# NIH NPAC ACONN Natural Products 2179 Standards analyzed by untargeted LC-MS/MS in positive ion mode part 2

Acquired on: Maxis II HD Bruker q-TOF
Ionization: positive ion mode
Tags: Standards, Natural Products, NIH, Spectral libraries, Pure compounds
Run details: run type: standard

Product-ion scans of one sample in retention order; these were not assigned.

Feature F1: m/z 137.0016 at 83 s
95.009 100
96.000 63
86.993 54
104.013 42
77.989 42
86.004 39
116.006 18
87.993 13
97.006 11
103.927 6
125.013 6
103.988 4
87.928 4
86.049 4
90.945 4
99.006 4
94.010 4
108.011 4

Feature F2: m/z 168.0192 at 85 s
108.018 100
101.999 60
100.002 37
109.006 37
138.990 13
99.007 12
72.938 9
111.003 9
70.997 9
138.019 9
92.986 9
151.995 8
120.979 7
119.015 7
110.007 6
96.978 6
102.968 6
155.022 6

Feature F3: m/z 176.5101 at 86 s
95.009 100
104.014 56
86.003 31
116.006 24
96.001 14
125.011 12
86.994 12
146.007 10
76.998 8
105.013 4
77.986 3
137.004 3
97.004 3
117.999 2
107.000 2
126.010 2
102.951 1
108.994 1

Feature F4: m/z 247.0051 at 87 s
159.006 100
186.928 65
187.001 46
143.013 43
171.907 41
153.893 33
168.917 32
90.903 27
125.002 24
168.991 23
140.997 22
143.984 17
108.912 11
125.976 10
189.916 9
109.971 8
155.884 7
127.992 6

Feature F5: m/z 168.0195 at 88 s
100.001 100
108.017 68
101.998 68
109.005 60
92.988 28
101.006 25
138.017 24
100.992 23
102.997 22
110.005 18
138.989 17
108.915 15
70.001 15
155.022 15
129.012 14
78.992 10
150.955 10
105.915 10

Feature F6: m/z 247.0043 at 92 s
159.008 100
187.003 47
186.928 42
143.985 40
143.013 34
168.990 27
140.995 24
171.906 22
153.893 19
125.002 15
168.917 13
90.903 12
189.909 7
171.978 5
125.973 5
78.997 5
105.915 4
99.004 4

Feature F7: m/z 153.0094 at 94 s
97.007 100
78.997 45
140.981 26
101.017 21
141.017 19
110.018 12
141.989 11
108.992 10
118.015 10
123.007 10
139.006 9
120.988 9
142.999 8
138.961 7
132.020 6
109.015 5
111.013 5
90.981 5

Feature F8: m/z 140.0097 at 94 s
97.008 100
99.003 57
78.995 38
93.976 25
90.989 22
80.992 17
124.963 15
117.014 14
81.017 9
90.947 8
104.959 7
108.999 6
125.006 5
110.008 5
78.948 4

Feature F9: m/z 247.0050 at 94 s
159.007 100
186.928 70
187.002 63
168.991 35
168.917 35
143.983 32
171.904 32
143.012 29
125.003 24
90.903 14
189.914 12
140.993 11
153.891 7
171.974 5
125.973 5
99.004 5
127.988 5
153.089 4

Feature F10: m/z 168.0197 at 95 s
108.017 100
100.001 97
138.018 88
101.998 81
109.007 44
91.988 28
101.003 25
92.993 21
140.993 15
90.900 13
87.021 13
102.997 13
72.937 13
120.996 12
122.979 12
109.072 10
79.100 9
78.971 9

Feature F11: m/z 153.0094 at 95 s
97.007 100
140.981 34
78.996 31
108.990 28
101.015 20
141.014 17
109.010 15
139.001 14
90.950 14
141.990 13
92.005 11
126.996 7
90.980 6
88.990 5
143.969 5
122.999 5
104.948 5
114.991 4

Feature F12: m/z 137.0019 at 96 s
95.998 100
86.991 81
95.008 62
86.004 34
116.008 29
77.987 28
76.998 26
104.016 24
98.997 11
94.986 10
96.989 9
97.007 9
78.013 7
94.066 7
87.925 6
102.951 5
125.011 4
83.078 4

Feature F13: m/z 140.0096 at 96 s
97.008 100
124.967 82
98.997 74
78.992 71
88.991 48
80.995 46
92.991 25
118.995 23
79.018 21
79.988 21
107.918 16
117.014 16
77.011 15
100.009 15
90.946 14
106.953 14
96.988 12
123.974 11

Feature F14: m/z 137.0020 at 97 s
95.009 100
86.992 96
95.999 86
104.014 40
77.987 36
86.005 31
116.006 22
87.995 16
87.929 9
125.013 8
96.996 8
85.979 5
78.921 5
100.003 4
78.043 4
79.009 4
113.020 4
107.002 4

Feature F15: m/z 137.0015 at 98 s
86.993 100
95.998 94
95.009 70
104.015 50
86.002 26
87.932 17
116.006 15
125.011 14
105.003 12
76.997 11
77.988 10
115.969 7
76.979 6
108.985 6
74.010 5
98.000 4
118.946 4
108.010 4

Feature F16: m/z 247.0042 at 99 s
159.007 100
186.929 85
187.003 63
171.904 46
168.991 43
143.011 42
143.982 40
125.002 31
189.915 29
90.903 25
140.995 22
153.893 21
168.919 19
125.971 14
99.005 9
171.974 8
108.913 8
97.003 7

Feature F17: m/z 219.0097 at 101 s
159.008 100
143.983 27
141.000 16
158.955 11
219.012 8
143.929 8
145.982 8
206.984 6
97.005 5
201.002 4
71.989 4
196.929 3
79.022 3
97.992 2
120.979 2
144.963 2
163.992 2
153.928 2

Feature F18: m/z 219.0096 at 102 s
159.007 100
143.984 54
140.995 29
158.952 11
90.001 9
97.007 9
152.023 9
141.992 8
80.991 8
99.003 8
163.993 7
153.819 6
143.930 6
142.975 6
125.971 6
122.984 6
105.013 5
188.968 5

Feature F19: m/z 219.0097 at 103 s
159.008 100
143.981 61
158.954 21
140.999 16
143.930 13
99.007 13
219.013 12
97.009 9
118.992 8
125.983 7
108.983 6
141.984 6
168.957 6
201.003 6
145.929 6
160.011 5
108.006 5
155.926 5

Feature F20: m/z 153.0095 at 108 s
97.008 100
140.979 48
141.020 37
123.008 23
78.996 23
101.013 20
118.017 19
104.994 17
110.018 12
138.998 12
90.979 11
138.965 10
132.012 9
108.991 9
126.049 8
141.986 7
141.935 6
97.037 6

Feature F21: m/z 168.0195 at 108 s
108.017 100
100.001 90
101.999 71
138.019 57
109.007 30
91.987 28
111.003 21
101.004 20
103.000 18
111.996 17
120.981 16
137.012 15
138.991 14
92.983 14
87.020 14
92.994 13
110.982 11
110.000 11

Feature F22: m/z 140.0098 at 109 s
99.003 100
97.007 96
78.996 79
90.984 35
106.961 32
124.964 29
79.024 26
101.994 24
93.973 22
88.992 22
132.968 19
100.002 18
109.978 16
122.960 15
125.971 15
119.011 14
109.009 14
78.959 13

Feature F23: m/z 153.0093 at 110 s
97.007 100
78.996 49
140.979 37
123.008 21
104.996 16
109.015 12
104.958 12
141.015 12
110.019 11
141.987 11
90.947 11
101.018 9
139.003 7
122.971 7
100.996 6
88.966 6
108.990 6
114.009 6

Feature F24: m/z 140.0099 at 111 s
97.008 100
99.004 88
124.965 51
78.996 50
80.991 25
127.005 19
96.971 12
88.991 11
118.998 10
95.010 9
111.002 9
140.007 9
127.955 9
74.931 8
122.968 8
111.989 6
125.008 6
117.012 5

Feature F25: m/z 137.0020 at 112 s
95.009 100
86.992 86
95.997 59
86.002 27
77.987 25
104.013 22
102.954 21
116.006 18
125.009 14
116.992 8
88.003 7
95.924 6
79.112 5
97.002 4
106.029 3

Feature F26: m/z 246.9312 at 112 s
159.007 100
187.001 68
143.013 54
171.904 27
143.984 26
140.996 26
168.989 25
186.926 23
125.000 19
168.918 18
189.915 15
125.977 10
90.901 8
153.897 7
170.904 7
99.003 7
127.989 5
111.994 4

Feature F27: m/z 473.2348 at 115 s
473.238 100
203.053 11
293.175 9
294.173 1
275.160 1
293.135 1
221.057 1
204.062 1
200.069 1

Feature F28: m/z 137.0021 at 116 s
95.009 100
96.000 82
86.992 82
116.005 31
77.988 25
76.997 17
125.010 15
104.014 13
87.995 13
80.012 12
97.008 10
102.953 7
88.993 7
109.977 6
108.012 6
77.905 6
100.982 6
92.058 5

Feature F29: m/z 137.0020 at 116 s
95.009 100
86.992 91
95.998 76
104.014 50
77.988 26
86.003 26
97.007 12
116.006 11
87.930 6
105.009 6
76.998 6
102.954 5
112.991 5
98.997 4
79.023 4
96.022 4
125.011 4
97.994 3

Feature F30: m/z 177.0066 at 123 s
95.009 100
104.014 54
96.006 28
86.004 27
116.006 22
117.003 22
147.008 13
125.011 13
97.004 12
105.014 11
86.993 10
126.008 7
87.999 7
117.999 7
108.996 6
76.997 5
107.999 4
146.009 4
